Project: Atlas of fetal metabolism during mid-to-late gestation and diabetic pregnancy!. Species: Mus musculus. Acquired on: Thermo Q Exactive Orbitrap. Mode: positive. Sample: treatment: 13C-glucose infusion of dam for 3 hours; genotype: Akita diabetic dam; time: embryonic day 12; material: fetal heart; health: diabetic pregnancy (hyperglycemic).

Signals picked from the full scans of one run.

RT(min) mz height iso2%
18.46 128.9922 2.6e4 -
18.46 168.9689 2.4e4 -
18.46 946.7934 2.3e4 -
18.46 780.8005 2.2e4 -
18.46 216.0661 2.0e4 -
18.46 104.0085 1.7e4 -
18.46 128.9472 1.6e4 -
18.46 128.9334 1.4e4 -
18.46 728.3205 1.3e4 -
18.46 720.7740 1.3e4 -
18.46 875.7733 1.3e4 -
18.46 128.9599 1.2e4 -
18.46 634.8184 9.9e3 -
18.46 592.8009 9.5e3 -
18.46 950.7376 6.6e3 -
18.52 165.0118 8.2e3 -
18.58 766.8056 2.1e4 -
18.58 724.8144 2.0e4 -
18.58 850.7875 2.0e4 -
18.58 682.8239 1.9e4 -
18.58 640.8328 1.9e4 -
18.58 693.8145 1.4e4 -
18.58 168.9532 9.7e3 -
18.64 648.8196 4.1e4 -
18.64 212.0863 3.6e4 -
18.64 732.8016 3.4e4 -
18.64 564.8378 3.2e4 -
18.64 816.7839 2.8e4 -
18.64 502.8375 2.7e4 -
18.64 586.8197 2.2e4 -
18.64 670.8013 2.1e4 -
18.64 462.8190 2.0e4 -
18.70 250.8911 1.8e5 -
18.70 312.8912 9.3e4 -
18.70 290.8835 8.6e4 -
18.70 334.8731 7.9e4 -
18.70 396.8735 5.1e4 -
18.70 356.8549 4.7e4 -
18.70 542.8559 4.6e4 -
18.70 290.9094 3.1e4 -
18.70 418.8555 3.1e4 -
18.70 396.8474 2.8e4 -
18.70 374.8914 2.4e4 -
18.70 480.8556 2.4e4 -
18.70 152.9720 2.1e4 -
18.70 440.8374 1.9e4 -
18.70 268.9016 1.9e4 -
18.70 192.9646 1.3e4 -
18.70 84.9117 1.1e4 -
18.70 144.9326 9.2e3 -
18.75 350.8470 5.5e4 -
18.75 558.8298 4.6e4 -
18.75 112.9799 4.4e4 -
18.75 412.8472 3.9e4 -
18.75 228.9094 3.4e4 -
18.75 372.8289 2.9e4 -
18.75 186.9178 2.9e4 -
18.75 580.8117 2.6e4 -
18.75 680.7678 2.4e4 -
18.75 434.8294 1.9e4 -
18.75 412.8215 1.8e4 -
18.75 496.8296 1.7e4 -
18.75 518.8113 1.6e4 -
18.75 474.8476 1.4e4 -
18.75 308.8554 7.5e3 -
18.75 308.8811 7.2e3 -
18.81 266.8650 1.3e5 -
18.81 328.8651 6.9e4 -
18.81 306.8574 5.5e4 -
18.81 574.8037 3.6e4 -
18.81 596.7856 3.0e4 -
18.81 696.7417 1.8e4 -
18.81 268.8630 1.8e4 -
18.81 390.8655 1.7e4 -
18.81 512.8036 1.5e4 -
18.81 450.8033 1.5e4 -
18.81 144.9458 1.4e4 -
18.81 534.7851 1.3e4 -
18.81 428.7962 1.2e4 -
18.81 734.6977 1.1e4 -
18.81 228.0062 1.0e4 -
18.81 330.8629 9.4e3 -
18.81 430.8193 8.2e3 -
18.87 590.7775 4.1e4 -
18.87 366.8210 3.9e4 -
18.87 428.8212 3.4e4 -
18.87 612.7592 2.6e4 -
18.87 712.7151 2.4e4 -
18.87 388.8028 2.0e4 -
18.87 490.8215 1.6e4 -
18.87 346.8368 1.5e4 -
18.87 796.6977 1.3e4 -
18.87 592.7754 1.2e4 -
18.87 550.7587 1.2e4 -
18.87 634.7408 1.1e4 -
18.87 674.7586 1.0e4 -
18.87 488.7599 9.4e3 -
18.87 368.8187 9.0e3 -
18.87 124.9436 8.6e3 -
18.87 774.7140 7.4e3 -
